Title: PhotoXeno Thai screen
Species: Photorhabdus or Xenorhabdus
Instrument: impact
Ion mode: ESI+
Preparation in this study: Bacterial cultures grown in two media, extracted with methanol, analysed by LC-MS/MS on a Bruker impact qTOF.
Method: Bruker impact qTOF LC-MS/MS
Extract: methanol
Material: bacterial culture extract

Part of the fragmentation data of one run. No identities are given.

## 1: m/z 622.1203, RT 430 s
102.066	379
113.058	46
117.091	44
124.080	418
131.069	55
133.085	999
134.089	46
144.077	90
146.093	362
155.099	362
166.090	73
168.107	163
175.096	49
177.112	703
188.103	60
190.120	71
199.125	260
210.116	67
212.133	51
221.139	335
232.129	58
243.151	148
265.165	180
302.151	97
309.190	94
353.219	42
354.276	40
540.282	114

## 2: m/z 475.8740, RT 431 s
100.111	999
101.114	69
112.086	124
114.091	121
124.079	93
128.107	220
133.085	106
142.086	292
156.102	350
185.164	86
199.181	114
213.160	127
224.165	78
227.175	222
239.187	84
241.191	120
283.201	70
297.733	104
326.244	143
340.259	605
341.262	95
354.275	484
355.277	81
361.282	87
368.290	178
417.824	92
424.833	98
475.877	83

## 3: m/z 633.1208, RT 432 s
102.067	367
117.090	115
124.080	546
131.070	72
133.085	999
144.076	91
146.093	263
155.098	373
166.090	116
168.107	210
177.112	659
188.103	85
190.119	88
199.126	267
210.116	43
212.133	40
221.138	353
227.175	38
243.151	145
254.143	69
265.164	236
287.176	46
309.190	87
353.217	80
371.793	85
372.295	55
390.239	38
581.956	40

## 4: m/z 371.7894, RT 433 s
101.106	31
112.075	21
129.102	314
130.086	97
130.104	22
139.086	21
147.112	129
195.149	100
212.176	67
250.184	92
257.197	81
258.182	52
268.165	60
275.208	215
276.210	26
285.192	51
294.279	34
312.290	104
313.293	22
340.286	21
354.275	127
354.777	53
362.789	47
363.281	702
363.782	303
364.284	57
368.265	23
371.794	999

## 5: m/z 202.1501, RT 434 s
99.006	95
99.060	98
101.107	89
102.091	187
103.053	101
106.994	128
108.070	92
116.976	152
124.967	164
128.106	101
129.101	419
130.086	999
130.105	152
131.085	184
147.112	217
152.951	101
154.077	122
155.059	208
156.061	92
157.052	89
157.097	92
170.142	95
185.133	116
190.079	166
192.094	116
195.148	277
196.152	152
198.133	175

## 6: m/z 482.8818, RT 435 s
100.111	999
101.114	72
112.086	85
114.091	104
128.106	225
142.086	236
156.102	429
185.164	57
199.181	110
213.160	84
224.164	75
227.176	200
239.187	95
241.192	109
269.186	65
283.202	96
297.733	116
326.244	68
340.259	416
341.263	79
354.275	487
355.279	105
361.283	190
368.290	165
424.834	137
425.334	60
467.358	71
482.885	97

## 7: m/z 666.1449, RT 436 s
102.066	364
117.091	62
124.080	420
131.070	76
133.085	999
144.077	95
146.093	257
155.099	304
166.090	94
168.107	144
175.096	56
177.112	553
178.114	71
188.103	89
190.121	85
199.125	236
210.114	79
212.133	94
221.139	284
243.152	138
254.143	97
265.165	201
299.732	112
309.192	83
326.244	213
371.792	81
439.328	72
663.458	85

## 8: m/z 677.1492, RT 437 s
102.067	404
113.059	69
117.090	94
124.080	476
131.069	91
133.086	899
144.076	66
146.093	226
155.098	358
166.091	146
168.107	136
175.097	73
177.112	999
188.103	118
190.120	120
199.125	321
210.116	93
221.139	400
232.129	73
243.152	178
265.164	191
299.731	83
306.737	55
309.191	85
326.244	188
353.215	60
371.793	86
439.329	75

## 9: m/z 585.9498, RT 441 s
102.066	477
117.091	92
124.080	569
133.085	999
144.077	96
146.093	434
155.099	425
159.091	104
166.090	150
168.107	185
177.112	674
188.103	157
190.121	110
199.125	280
221.139	292
232.129	74
243.150	94
265.165	138
267.170	246
285.144	171
300.171	72
301.119	392
302.120	87
318.145	873
319.149	174
453.251	151
582.398	107
584.308	537

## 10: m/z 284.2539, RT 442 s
95.084	84
101.106	37
105.033	29
105.069	47
109.100	39
115.053	42
115.087	46
121.100	32
129.101	246
142.040	36
143.048	26
185.166	25
190.078	24
191.086	90
192.094	325
193.097	85
202.078	32
203.085	133
204.092	53
205.101	174
206.105	39
219.082	30
220.088	999
221.092	234
222.096	28
231.081	42
235.112	111
257.197	55

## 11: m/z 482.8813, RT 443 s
100.111	999
101.115	52
102.066	64
112.086	76
114.090	120
124.081	59
128.107	232
133.085	128
142.086	172
156.101	362
177.113	63
199.181	130
213.161	63
224.165	78
227.176	216
239.186	92
241.191	175
304.740	115
326.244	91
340.259	401
341.263	84
354.276	451
355.278	96
368.291	245
383.968	52
431.843	91
467.361	67
482.884	53

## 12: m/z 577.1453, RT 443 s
102.066	497
117.090	65
124.080	608
131.070	76
133.085	999
134.089	71
144.077	134
146.093	296
155.099	388
166.090	98
168.107	149
175.096	62
177.112	800
178.116	52
188.102	71
190.120	84
199.125	274
221.139	378
232.129	66
243.151	188
265.165	169
340.259	209
353.217	48
384.803	183
385.305	84
453.345	52
574.948	112
575.450	112

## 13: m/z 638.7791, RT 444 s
102.066	396
117.090	106
124.080	500
131.070	50
133.085	999
134.088	52
144.076	128
146.093	371
155.098	300
166.090	170
168.107	211
175.097	64
177.112	693
178.115	54
188.103	130
190.120	111
199.125	249
210.116	118
212.134	72
221.138	324
232.129	71
243.151	140
254.143	64
265.164	157
276.156	33
287.175	29
309.191	72
353.217	40

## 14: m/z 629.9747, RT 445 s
102.066	484
113.059	37
117.090	74
124.080	588
131.070	84
133.085	999
134.089	52
144.077	125
146.093	433
155.099	332
166.090	198
168.107	233
175.097	46
177.112	769
178.115	39
188.103	139
190.120	130
199.125	254
210.116	98
212.133	73
221.138	357
232.129	67
243.151	182
254.143	76
265.165	150
276.155	37
309.192	63
384.803	35

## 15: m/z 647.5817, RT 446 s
102.066	402
117.090	121
124.080	525
131.070	77
133.085	999
134.089	52
144.076	149
146.093	351
155.099	350
166.090	160
168.107	208
175.095	45
177.112	679
178.116	54
188.103	155
190.120	105
199.125	194
210.117	102
212.133	59
221.138	339
232.129	87
235.793	45
243.151	176
254.142	81
265.165	170
287.175	50
309.191	71
353.217	42

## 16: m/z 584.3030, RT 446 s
100.111	104
102.066	456
117.091	103
124.080	537
129.102	91
131.070	94
132.065	109
133.085	999
134.089	90
144.076	460
146.092	312
155.099	136
156.103	93
159.093	177
166.090	338
168.106	107
177.113	379
188.102	249
210.115	146
221.139	104
232.132	106
239.175	151
267.170	102
301.118	406
302.122	86
303.099	128
318.146	265
582.397	147

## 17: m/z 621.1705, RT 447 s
102.066	420
117.090	88
124.080	460
131.070	61
133.086	999
134.089	61
144.077	116
146.093	351
155.098	301
166.089	170
168.107	210
175.097	51
177.112	643
188.103	104
190.120	77
199.125	238
210.116	76
221.139	312
232.130	80
243.151	125
254.143	93
265.165	143
276.156	37
300.739	110
309.191	60
328.187	43
427.256	45
430.308	70

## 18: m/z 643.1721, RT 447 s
102.067	419
117.090	103
124.080	502
131.070	72
133.085	999
134.089	74
144.077	157
146.093	329
155.098	306
166.091	121
168.107	211
177.112	718
188.103	196
190.120	107
199.125	221
210.117	117
212.134	62
221.138	343
232.130	121
243.151	163
254.143	61
265.165	131
298.212	63
300.739	200
309.192	91
384.803	149
385.304	69
639.691	57

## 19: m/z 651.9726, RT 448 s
102.067	346
117.090	127
124.080	511
131.069	66
133.085	999
134.088	67
144.076	141
146.093	371
155.099	367
166.090	202
168.107	164
175.096	66
177.113	754
188.103	144
190.120	78
199.125	249
210.116	137
212.133	62
221.139	304
232.130	55
235.793	47
243.152	176
254.143	83
265.164	117
276.155	50
300.738	218
301.240	59
309.192	69

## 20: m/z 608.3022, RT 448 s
100.111	365
102.066	770
117.091	120
124.080	459
129.102	260
130.086	99
131.070	142
133.085	999
144.077	244
146.094	246
147.112	160
155.099	176
159.092	159
166.090	235
177.113	468
188.103	204
210.116	111
213.159	120
221.138	136
227.174	115
254.141	102
258.182	166
275.208	722
300.739	211
340.258	589
354.275	165
384.801	177
453.344	154

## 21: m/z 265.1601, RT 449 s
95.084	70
103.053	472
105.032	111
105.069	999
115.054	228
116.050	142
117.057	77
118.065	112
119.087	73
120.081	68
121.065	86
129.102	240
130.084	84
131.049	206
144.044	625
165.071	269
178.076	113
189.069	128
191.086	617
192.089	254
202.079	175
203.084	181
204.080	72
205.088	74
218.094	109
219.079	130
220.087	118
220.112	298

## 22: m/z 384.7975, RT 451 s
105.033	92
115.054	73
129.101	430
130.085	98
147.113	135
159.044	72
187.039	220
191.086	166
203.086	200
219.080	388
220.084	81
221.095	79
231.080	75
237.091	254
250.183	93
257.197	89
265.086	857
266.090	152
275.207	182
293.081	180
311.092	80
338.305	88
367.284	113
376.289	668
376.791	278
377.292	90
383.110	229
384.802	999

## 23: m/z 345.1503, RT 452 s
100.076	57
100.110	267
101.113	58
105.055	53
109.101	38
112.072	52
114.091	92
115.054	85
115.086	49
118.065	40
119.086	33
128.104	39
129.102	317
130.106	40
131.070	51
142.086	42
155.070	999
156.072	121
162.094	99
173.081	186
191.089	33
193.101	78
203.086	76
205.101	42
205.132	33
221.097	50
231.080	74
270.150	37

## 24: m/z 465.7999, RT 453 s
100.111	427
102.066	305
121.065	187
122.080	170
124.081	173
129.102	323
131.118	145
133.086	275
155.070	149
155.098	93
210.149	123
243.182	135
244.201	186
283.718	167
284.258	96
284.725	152
293.731	999
294.234	208
326.244	150
340.257	142
345.189	128
347.267	253
347.770	163
372.763	98
403.811	127
454.367	96
462.864	291
463.367	124

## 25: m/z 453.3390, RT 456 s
100.073	20
100.111	999
101.115	71
114.090	60
128.105	33
129.102	108
142.085	74
147.113	40
181.109	29
185.164	125
196.133	200
199.181	54
210.149	515
211.152	78
213.160	166
227.176	81
241.190	50
340.259	473
341.263	101
453.344	206

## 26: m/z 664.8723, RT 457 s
102.066	463
117.090	99
124.080	530
131.069	70
133.085	999
134.089	61
144.076	150
146.093	325
155.099	185
166.090	153
168.107	151
175.096	51
177.112	502
188.103	142
190.121	67
199.125	145
210.116	77
221.138	189
232.130	80
243.150	68
254.142	56
265.165	78
328.186	136
329.184	58
350.136	52
426.316	74
441.271	101
539.400	64

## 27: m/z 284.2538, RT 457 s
95.084	86
100.111	278
105.033	43
105.069	194
107.085	44
109.100	73
114.090	35
115.086	37
122.095	58
123.116	34
129.101	125
157.137	81
185.165	51
190.078	37
191.085	87
192.093	326
193.097	96
199.180	35
202.078	39
203.085	141
204.092	65
205.101	195
213.159	66
220.088	999
221.092	188
231.079	32
235.111	156
235.179	32

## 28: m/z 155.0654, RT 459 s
95.047	389
96.020	416
99.055	389
100.942	833
106.991	416
110.046	999
110.974	333
111.054	333
113.069	444
123.917	416
128.061	416
130.087	527
131.073	583
132.933	694
137.825	444
140.050	611
149.040	583

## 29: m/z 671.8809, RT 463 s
102.067	471
117.090	157
124.080	511
131.068	122
133.085	999
144.076	271
146.093	334
155.099	198
166.090	297
168.107	245
177.113	631
188.103	182
190.119	126
199.126	175
221.138	246
232.131	128
243.134	125
254.143	136
300.739	188
307.746	176
326.244	666
329.183	171
340.260	181
342.203	268
439.328	566
440.332	147
453.344	245
455.288	153

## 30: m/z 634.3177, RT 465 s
102.066	557
111.072	53
113.060	46
115.075	38
117.090	128
124.080	599
129.102	79
131.070	67
133.085	999
134.088	58
144.076	172
146.093	244
155.098	143
159.092	155
166.090	129
168.106	107
175.098	33
177.112	377
188.103	75
190.120	70
199.125	36
210.116	52
221.138	93
275.208	49
300.740	85
301.239	37
307.748	44
632.442	78
